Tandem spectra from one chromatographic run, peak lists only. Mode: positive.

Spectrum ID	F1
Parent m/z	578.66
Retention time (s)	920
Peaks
m=573.99 h=38 / m=569.33 h=2 / m=562.03 h=18 / m=559.97 h=7 / m=558.10 h=14
m=555.41 h=100 / m=546.98 h=21 / m=540.07 h=32 / m=535.00 h=14 / m=497.15 h=6
m=488.22 h=11 / m=483.58 h=18 / m=464.08 h=8 / m=460.31 h=20 / m=437.08 h=14
m=409.64 h=13 / m=407.23 h=22 / m=385.98 h=7 / m=380.74 h=7 / m=366.15 h=55
m=333.76 h=8 / m=322.86 h=6 / m=304.29 h=75 / m=297.78 h=22 / m=289.27 h=20
m=287.91 h=5 / m=242.98 h=26 / m=205.04 h=9 / m=193.12 h=5 / m=186.62 h=6

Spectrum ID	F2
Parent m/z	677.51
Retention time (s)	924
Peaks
m=677.21 h=60 / m=648.89 h=21 / m=645.04 h=14 / m=621.16 h=5 / m=619.72 h=94
m=613.37 h=11 / m=596.21 h=92 / m=576.19 h=68 / m=556.06 h=27 / m=552.04 h=21
m=548.17 h=46 / m=544.39 h=27 / m=537.76 h=7 / m=535.20 h=30 / m=532.07 h=28
m=530.62 h=6 / m=499.04 h=10 / m=481.86 h=56 / m=410.68 h=14 / m=403.33 h=64
m=390.87 h=7 / m=377.27 h=31 / m=353.03 h=14 / m=340.07 h=33 / m=313.07 h=18
m=311.67 h=6 / m=306.52 h=39 / m=300.31 h=17 / m=293.81 h=23 / m=270.19 h=100
m=249.94 h=25 / m=244.79 h=17 / m=205.92 h=10

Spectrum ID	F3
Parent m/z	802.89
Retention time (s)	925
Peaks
m=769.82 h=24 / m=767.50 h=13 / m=766.15 h=7 / m=759.29 h=15 / m=757.21 h=10
m=745.91 h=17 / m=736.65 h=23 / m=715.08 h=13 / m=711.54 h=11 / m=710.21 h=9
m=701.34 h=15 / m=689.98 h=18 / m=683.67 h=6 / m=681.66 h=4 / m=674.10 h=5
m=654.05 h=100 / m=653.32 h=50 / m=643.40 h=27 / m=635.11 h=41 / m=612.57 h=9
m=605.76 h=8 / m=596.14 h=72 / m=579.82 h=6 / m=573.82 h=9 / m=559.55 h=25
m=547.15 h=15 / m=541.59 h=8 / m=518.92 h=17 / m=492.41 h=5 / m=490.39 h=19
m=444.04 h=7 / m=403.53 h=16 / m=378.25 h=38 / m=373.11 h=38

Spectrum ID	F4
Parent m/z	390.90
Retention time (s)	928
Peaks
m=278.70 h=69 / m=260.47 h=19 / m=180.78 h=2 / m=166.75 h=54 / m=148.97 h=100
m=112.57 h=3

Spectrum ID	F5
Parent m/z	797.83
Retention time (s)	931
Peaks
m=798.16 h=40 / m=794.48 h=26 / m=781.18 h=3 / m=779.39 h=100 / m=777.04 h=4
m=740.76 h=30 / m=684.84 h=35 / m=634.81 h=7 / m=590.17 h=24 / m=581.05 h=15
m=551.84 h=17 / m=515.29 h=5 / m=454.82 h=11 / m=425.48 h=5 / m=383.04 h=55
m=367.09 h=9 / m=326.45 h=6 / m=234.84 h=10 / m=228.28 h=50

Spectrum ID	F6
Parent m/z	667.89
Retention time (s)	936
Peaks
m=648.81 h=3 / m=636.21 h=9 / m=620.31 h=4 / m=618.70 h=4 / m=588.96 h=3
m=571.20 h=8 / m=566.94 h=16 / m=565.96 h=100 / m=565.01 h=37 / m=513.56 h=15
m=488.66 h=6 / m=467.69 h=7 / m=378.93 h=6 / m=372.11 h=2 / m=300.22 h=9

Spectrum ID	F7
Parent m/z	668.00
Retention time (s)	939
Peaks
m=668.15 h=7 / m=567.87 h=4 / m=566.94 h=38 / m=566.13 h=100 / m=563.41 h=7
m=548.96 h=7 / m=529.99 h=5 / m=497.96 h=13 / m=395.06 h=6 / m=288.25 h=3
m=246.70 h=7 / m=235.20 h=8

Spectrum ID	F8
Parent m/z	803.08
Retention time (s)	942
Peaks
m=787.69 h=32 / m=785.26 h=11 / m=777.22 h=83 / m=776.46 h=18 / m=770.96 h=11
m=769.97 h=100 / m=764.08 h=9 / m=758.12 h=63 / m=753.09 h=19 / m=729.30 h=27
m=711.88 h=49 / m=690.61 h=13 / m=689.58 h=20 / m=663.66 h=28 / m=656.40 h=19
m=655.56 h=7 / m=654.80 h=76 / m=653.80 h=69 / m=653.17 h=29 / m=615.08 h=26
m=613.11 h=41 / m=597.15 h=5 / m=561.93 h=14 / m=552.19 h=13 / m=527.24 h=53
m=525.23 h=39 / m=484.69 h=16 / m=454.59 h=45 / m=428.32 h=29 / m=413.07 h=25
m=412.03 h=23 / m=362.73 h=57 / m=339.79 h=19 / m=322.71 h=21

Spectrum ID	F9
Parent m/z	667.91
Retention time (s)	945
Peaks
m=617.28 h=13 / m=566.89 h=53 / m=565.91 h=100 / m=510.75 h=5 / m=392.82 h=6
m=384.30 h=5 / m=380.65 h=9

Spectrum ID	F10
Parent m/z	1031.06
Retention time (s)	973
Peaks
m=843.59 h=100

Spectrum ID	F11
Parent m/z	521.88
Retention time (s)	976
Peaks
m=504.74 h=10 / m=503.91 h=5 / m=491.24 h=3 / m=486.56 h=2 / m=469.07 h=3
m=454.06 h=3 / m=365.29 h=2 / m=358.85 h=100 / m=358.12 h=12 / m=340.74 h=11
m=319.68 h=2 / m=298.82 h=3 / m=188.65 h=6 / m=170.85 h=4

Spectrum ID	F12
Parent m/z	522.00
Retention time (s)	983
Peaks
m=504.72 h=13 / m=486.49 h=2 / m=358.76 h=100 / m=357.96 h=2 / m=340.76 h=10
m=188.57 h=6 / m=170.78 h=5

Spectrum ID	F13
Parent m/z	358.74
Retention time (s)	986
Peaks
m=358.36 h=24 / m=355.02 h=22 / m=340.80 h=77 / m=332.97 h=17 / m=330.44 h=5
m=329.66 h=26 / m=326.46 h=25 / m=313.08 h=20 / m=306.98 h=5 / m=299.06 h=7
m=293.92 h=11 / m=290.85 h=19 / m=284.81 h=21 / m=275.90 h=25 / m=269.79 h=17
m=261.01 h=6 / m=259.08 h=79 / m=255.80 h=4 / m=245.96 h=9 / m=238.65 h=6
m=228.98 h=15 / m=202.58 h=7 / m=190.15 h=13 / m=188.65 h=61 / m=187.88 h=4
m=175.73 h=7 / m=170.69 h=100 / m=160.94 h=4 / m=152.84 h=16 / m=134.95 h=40

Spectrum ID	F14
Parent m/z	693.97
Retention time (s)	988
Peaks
m=680.01 h=10 / m=669.71 h=15 / m=658.16 h=3 / m=630.38 h=9 / m=614.95 h=9
m=606.82 h=13 / m=602.11 h=7 / m=592.11 h=100 / m=547.84 h=3 / m=535.08 h=9
m=472.23 h=9 / m=455.21 h=25 / m=445.48 h=16 / m=304.48 h=25 / m=267.78 h=21

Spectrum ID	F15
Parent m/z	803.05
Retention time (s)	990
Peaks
m=782.27 h=43 / m=771.27 h=38 / m=769.65 h=38 / m=756.13 h=33 / m=740.09 h=89
m=731.36 h=100 / m=726.07 h=93 / m=714.75 h=37 / m=703.24 h=70 / m=700.11 h=36
m=684.92 h=29 / m=677.16 h=48 / m=675.69 h=63 / m=674.51 h=22 / m=663.57 h=19
m=662.60 h=41 / m=654.37 h=36 / m=641.80 h=44 / m=633.11 h=68 / m=580.53 h=45
m=542.96 h=52 / m=541.83 h=18 / m=528.13 h=48 / m=522.68 h=72 / m=445.80 h=15
m=442.83 h=2 / m=429.98 h=67 / m=428.79 h=35 / m=426.02 h=16 / m=376.90 h=40

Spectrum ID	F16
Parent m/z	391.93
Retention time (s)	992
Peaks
m=278.71 h=72 / m=260.48 h=16 / m=259.38 h=3 / m=180.78 h=3 / m=166.79 h=51
m=165.97 h=2 / m=149.98 h=3 / m=148.98 h=100 / m=112.56 h=3

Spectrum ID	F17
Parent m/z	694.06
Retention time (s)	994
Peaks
m=694.29 h=55 / m=665.65 h=100 / m=646.94 h=52 / m=593.03 h=47 / m=592.00 h=5
m=548.04 h=25 / m=543.94 h=22

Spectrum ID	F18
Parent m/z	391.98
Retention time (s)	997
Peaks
m=279.83 h=6 / m=278.79 h=65 / m=278.13 h=7 / m=260.43 h=17 / m=258.98 h=3
m=180.64 h=2 / m=166.74 h=52 / m=162.90 h=2 / m=150.05 h=3 / m=148.98 h=100
m=112.61 h=3

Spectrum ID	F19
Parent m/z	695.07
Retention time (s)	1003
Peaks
m=677.44 h=100 / m=676.31 h=14 / m=582.47 h=55 / m=571.09 h=10 / m=549.53 h=49
m=540.31 h=44 / m=533.49 h=51 / m=531.19 h=22 / m=525.22 h=21 / m=497.02 h=45
m=473.01 h=39 / m=468.68 h=11 / m=439.20 h=5 / m=399.59 h=23 / m=333.34 h=39
m=234.83 h=54 / m=202.11 h=19

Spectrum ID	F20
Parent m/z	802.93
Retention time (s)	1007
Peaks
m=769.85 h=79 / m=756.10 h=19 / m=751.11 h=44 / m=745.04 h=52 / m=742.15 h=44
m=739.15 h=100 / m=720.39 h=16 / m=717.52 h=86 / m=703.92 h=13 / m=688.75 h=22
m=656.63 h=6 / m=654.24 h=15 / m=648.66 h=4 / m=639.58 h=5 / m=612.72 h=24
m=545.00 h=7 / m=519.31 h=37 / m=465.23 h=40 / m=456.97 h=6 / m=315.14 h=32
m=296.66 h=36 / m=282.67 h=29

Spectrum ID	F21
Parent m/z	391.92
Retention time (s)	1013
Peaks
m=279.73 h=4 / m=278.80 h=65 / m=278.06 h=7 / m=260.41 h=10 / m=259.04 h=2
m=166.77 h=54 / m=149.97 h=3 / m=149.00 h=100 / m=112.69 h=4

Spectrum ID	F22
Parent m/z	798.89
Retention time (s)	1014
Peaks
m=798.71 h=19 / m=781.60 h=11 / m=780.34 h=23 / m=762.89 h=15 / m=761.94 h=20
m=759.09 h=6 / m=753.25 h=12 / m=687.79 h=13 / m=686.09 h=11 / m=670.38 h=18
m=666.30 h=32 / m=653.20 h=100 / m=651.60 h=17 / m=636.01 h=13 / m=629.19 h=35
m=623.17 h=45 / m=602.83 h=15 / m=564.75 h=5 / m=509.91 h=15 / m=506.59 h=80
m=459.36 h=50 / m=455.90 h=8 / m=430.66 h=14 / m=236.83 h=24

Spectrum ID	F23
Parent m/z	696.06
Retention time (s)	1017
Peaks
m=695.68 h=22 / m=679.98 h=11 / m=679.38 h=42 / m=650.32 h=5 / m=649.45 h=32
m=630.29 h=21 / m=624.15 h=25 / m=613.84 h=42 / m=584.24 h=25 / m=568.48 h=17
m=534.63 h=24 / m=533.19 h=8 / m=473.06 h=98 / m=439.15 h=36 / m=380.38 h=27
m=365.86 h=7 / m=359.98 h=12 / m=339.35 h=16 / m=337.82 h=100 / m=334.97 h=45
m=329.45 h=42 / m=313.64 h=56 / m=288.04 h=41

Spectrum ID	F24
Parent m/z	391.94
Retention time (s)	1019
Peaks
m=278.70 h=75 / m=260.38 h=12 / m=259.24 h=3 / m=166.76 h=52 / m=163.08 h=4
m=148.98 h=100 / m=112.69 h=3 / m=111.96 h=2

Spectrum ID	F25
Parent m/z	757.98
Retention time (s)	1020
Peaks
m=721.23 h=4 / m=628.02 h=2 / m=587.98 h=4 / m=502.74 h=39 / m=445.95 h=4
m=431.58 h=2 / m=428.82 h=40 / m=414.92 h=7 / m=400.93 h=4 / m=398.85 h=3
m=389.52 h=3 / m=386.53 h=3 / m=372.52 h=14 / m=358.38 h=42 / m=356.48 h=6
m=354.99 h=6 / m=344.56 h=18 / m=342.53 h=3 / m=341.44 h=2 / m=312.48 h=21
m=298.48 h=100 / m=297.07 h=14 / m=294.80 h=3 / m=284.90 h=5 / m=282.49 h=18
m=280.94 h=39 / m=266.75 h=9 / m=265.63 h=2 / m=264.97 h=5 / m=238.64 h=2

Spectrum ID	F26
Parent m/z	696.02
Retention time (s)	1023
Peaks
m=684.97 h=26 / m=678.37 h=5 / m=650.34 h=25 / m=609.68 h=100 / m=597.16 h=47
m=593.84 h=8 / m=500.30 h=13 / m=387.37 h=40 / m=373.84 h=11

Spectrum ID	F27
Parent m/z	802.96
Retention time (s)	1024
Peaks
m=769.84 h=50 / m=756.27 h=7 / m=755.64 h=5 / m=740.07 h=29 / m=739.01 h=30
m=685.11 h=15 / m=679.21 h=7 / m=661.96 h=13 / m=654.03 h=18 / m=648.59 h=10
m=632.32 h=17 / m=631.61 h=37 / m=629.82 h=83 / m=610.78 h=51 / m=609.80 h=17
m=609.14 h=100 / m=604.32 h=4 / m=592.92 h=4 / m=571.31 h=22 / m=403.20 h=45
m=331.74 h=12 / m=303.03 h=31 / m=232.58 h=71

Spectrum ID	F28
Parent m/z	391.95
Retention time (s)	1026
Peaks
m=278.70 h=75 / m=260.30 h=20 / m=180.68 h=4 / m=166.74 h=57 / m=162.98 h=2
m=148.98 h=100 / m=112.59 h=3

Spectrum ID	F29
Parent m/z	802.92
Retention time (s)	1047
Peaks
m=802.79 h=29 / m=769.96 h=38 / m=765.69 h=18 / m=759.23 h=6 / m=753.02 h=15
m=748.21 h=4 / m=739.08 h=100 / m=718.25 h=12 / m=709.32 h=8 / m=707.13 h=13
m=695.16 h=11 / m=679.28 h=3 / m=656.14 h=11 / m=654.17 h=7 / m=637.40 h=6
m=634.78 h=4 / m=491.94 h=8 / m=318.69 h=9

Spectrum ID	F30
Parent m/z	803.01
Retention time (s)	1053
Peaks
m=802.67 h=6 / m=785.20 h=18 / m=775.04 h=100 / m=769.63 h=12 / m=740.01 h=42
m=738.94 h=60 / m=723.25 h=14 / m=718.38 h=6 / m=703.78 h=17 / m=688.49 h=63
m=686.55 h=7 / m=669.77 h=32 / m=668.33 h=18 / m=666.84 h=17 / m=656.43 h=15
m=655.78 h=52 / m=630.49 h=19 / m=610.41 h=47 / m=606.23 h=15 / m=602.68 h=48
m=497.08 h=11 / m=457.94 h=15 / m=390.96 h=6 / m=338.36 h=22 / m=311.96 h=26

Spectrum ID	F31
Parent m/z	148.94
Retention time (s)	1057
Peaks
m=148.55 h=16 / m=135.99 h=3 / m=134.51 h=25 / m=131.25 h=7 / m=129.73 h=19
m=121.10 h=5 / m=116.69 h=100

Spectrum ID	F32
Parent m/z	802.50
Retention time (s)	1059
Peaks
m=802.45 h=100 / m=791.28 h=7 / m=769.83 h=57 / m=756.84 h=31 / m=739.05 h=63
m=729.72 h=38 / m=688.40 h=5 / m=686.95 h=27 / m=663.72 h=16 / m=654.23 h=39
m=630.54 h=10 / m=613.95 h=12 / m=610.29 h=29 / m=429.49 h=41 / m=414.57 h=14
m=409.70 h=50 / m=281.50 h=27 / m=251.96 h=72

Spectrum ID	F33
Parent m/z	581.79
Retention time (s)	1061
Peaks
m=579.86 h=14 / m=569.89 h=20 / m=567.07 h=19 / m=565.22 h=6 / m=564.12 h=35
m=551.84 h=28 / m=549.37 h=26 / m=547.11 h=23 / m=536.15 h=31 / m=534.82 h=11
m=521.59 h=100 / m=520.99 h=24 / m=517.97 h=38 / m=513.84 h=10 / m=506.62 h=65
m=495.37 h=12 / m=475.13 h=5 / m=465.47 h=21 / m=418.68 h=16 / m=393.92 h=50
m=385.53 h=13 / m=343.88 h=59 / m=335.11 h=42 / m=326.88 h=24 / m=323.04 h=22
m=268.75 h=9 / m=254.79 h=17 / m=232.92 h=22 / m=218.14 h=20 / m=201.37 h=22
m=191.07 h=20

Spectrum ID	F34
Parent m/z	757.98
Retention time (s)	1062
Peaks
m=741.22 h=3 / m=704.20 h=2 / m=641.18 h=5 / m=603.06 h=3 / m=534.60 h=5
m=502.66 h=41 / m=462.18 h=3 / m=460.65 h=4 / m=428.87 h=26 / m=414.83 h=11
m=386.66 h=3 / m=372.46 h=5 / m=371.03 h=12 / m=358.43 h=29 / m=354.91 h=7
m=344.45 h=6 / m=326.88 h=4 / m=325.13 h=6 / m=312.48 h=9 / m=298.60 h=100
m=297.97 h=6 / m=297.33 h=8 / m=294.82 h=2 / m=282.63 h=9 / m=280.92 h=23
m=266.85 h=11 / m=264.98 h=5

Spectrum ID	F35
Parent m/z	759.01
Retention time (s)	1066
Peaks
m=534.39 h=2 / m=502.79 h=53 / m=429.84 h=4 / m=428.87 h=30 / m=415.77 h=3
m=414.82 h=13 / m=373.77 h=4 / m=372.59 h=5 / m=358.49 h=41 / m=357.58 h=2
m=355.97 h=7 / m=354.84 h=6 / m=344.45 h=8 / m=342.42 h=3 / m=326.00 h=5
m=325.04 h=3 / m=312.62 h=15 / m=299.62 h=11 / m=298.51 h=100 / m=297.66 h=2
m=296.85 h=3 / m=283.00 h=3 / m=282.30 h=8 / m=280.92 h=18 / m=266.81 h=11
m=238.50 h=3

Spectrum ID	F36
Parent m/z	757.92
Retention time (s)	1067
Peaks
m=739.14 h=3 / m=712.44 h=3 / m=697.32 h=3 / m=650.48 h=3 / m=627.77 h=9
m=625.74 h=2 / m=603.60 h=4 / m=598.36 h=8 / m=563.72 h=3 / m=547.10 h=4
m=533.99 h=3 / m=502.81 h=67 / m=460.45 h=3 / m=446.06 h=4 / m=428.81 h=48
m=428.17 h=9 / m=418.50 h=2 / m=414.79 h=15 / m=403.96 h=3 / m=399.12 h=3
m=372.37 h=8 / m=358.48 h=53 / m=356.63 h=6 / m=354.90 h=14 / m=344.67 h=6
m=342.35 h=6 / m=325.22 h=9 / m=312.62 h=16 / m=311.34 h=3 / m=298.63 h=100
m=297.98 h=20 / m=282.67 h=12 / m=280.97 h=22 / m=266.90 h=29 / m=248.99 h=5
m=211.89 h=2

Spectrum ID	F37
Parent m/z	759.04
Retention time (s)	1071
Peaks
m=690.22 h=2 / m=647.04 h=2 / m=589.30 h=2 / m=535.03 h=4 / m=503.78 h=15
m=502.73 h=49 / m=445.21 h=3 / m=429.86 h=4 / m=428.84 h=26 / m=415.95 h=4
m=414.84 h=7 / m=376.25 h=3 / m=372.53 h=11 / m=359.43 h=6 / m=358.56 h=26
m=357.88 h=3 / m=356.62 h=7 / m=354.88 h=5 / m=345.47 h=2 / m=344.56 h=6
m=341.75 h=4 / m=340.85 h=3 / m=327.47 h=4 / m=325.08 h=5 / m=313.93 h=3
m=312.59 h=17 / m=299.62 h=9 / m=298.52 h=100 / m=297.64 h=2 / m=296.88 h=4
m=282.52 h=11 / m=280.92 h=25 / m=266.86 h=11 / m=238.21 h=7

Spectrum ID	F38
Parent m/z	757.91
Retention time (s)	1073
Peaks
m=739.94 h=5 / m=645.03 h=5 / m=644.05 h=3 / m=502.85 h=65 / m=445.37 h=8
m=432.40 h=3 / m=430.81 h=21 / m=428.88 h=45 / m=423.10 h=5 / m=414.89 h=27
m=398.91 h=6 / m=390.39 h=6 / m=372.25 h=3 / m=358.53 h=36 / m=354.98 h=4
m=344.03 h=4 / m=342.39 h=13 / m=324.87 h=9 / m=321.00 h=4 / m=312.14 h=15
m=298.51 h=100 / m=297.32 h=8 / m=284.63 h=7 / m=282.66 h=20 / m=280.96 h=23
m=268.56 h=3 / m=266.85 h=23 / m=265.62 h=4 / m=264.80 h=3 / m=248.73 h=15
m=237.58 h=3

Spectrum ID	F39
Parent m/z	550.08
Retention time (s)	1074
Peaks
m=539.67 h=4 / m=533.37 h=7 / m=532.62 h=2 / m=522.13 h=7 / m=520.45 h=20
m=513.91 h=9 / m=505.48 h=11 / m=503.83 h=4 / m=436.83 h=12 / m=435.86 h=3
m=432.93 h=7 / m=428.89 h=2 / m=418.63 h=9 / m=413.12 h=5 / m=409.99 h=8
m=400.96 h=9 / m=386.81 h=100 / m=370.78 h=6 / m=369.17 h=3 / m=368.32 h=9
m=360.36 h=7 / m=347.02 h=11 / m=345.50 h=2 / m=334.98 h=20 / m=289.94 h=6
m=284.75 h=5 / m=261.90 h=5 / m=236.85 h=3 / m=216.55 h=26 / m=208.93 h=6

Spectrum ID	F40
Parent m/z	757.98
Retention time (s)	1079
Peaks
m=758.08 h=5 / m=642.53 h=5 / m=587.96 h=3 / m=552.92 h=2 / m=534.27 h=2
m=502.74 h=44 / m=501.86 h=3 / m=488.53 h=2 / m=460.19 h=5 / m=446.33 h=2
m=428.73 h=50 / m=414.93 h=11 / m=372.71 h=7 / m=358.35 h=38 / m=356.98 h=11
m=356.31 h=7 / m=354.87 h=5 / m=344.57 h=7 / m=342.44 h=3 / m=340.95 h=7
m=327.10 h=3 / m=324.97 h=12 / m=312.57 h=29 / m=298.55 h=100 / m=297.70 h=13
m=296.72 h=10 / m=284.74 h=3 / m=282.42 h=8 / m=280.85 h=28 / m=266.65 h=25
m=264.95 h=5 / m=238.10 h=5

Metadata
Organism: Pseudomonas aeruginosa
MS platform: LCQ Advantage
Sample: strain: PA14; treatment: taurolithocholic acid (TLCA)
Title: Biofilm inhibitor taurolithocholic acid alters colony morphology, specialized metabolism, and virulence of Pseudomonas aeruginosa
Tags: Bile acids, biofilms, taurolithocholic acid
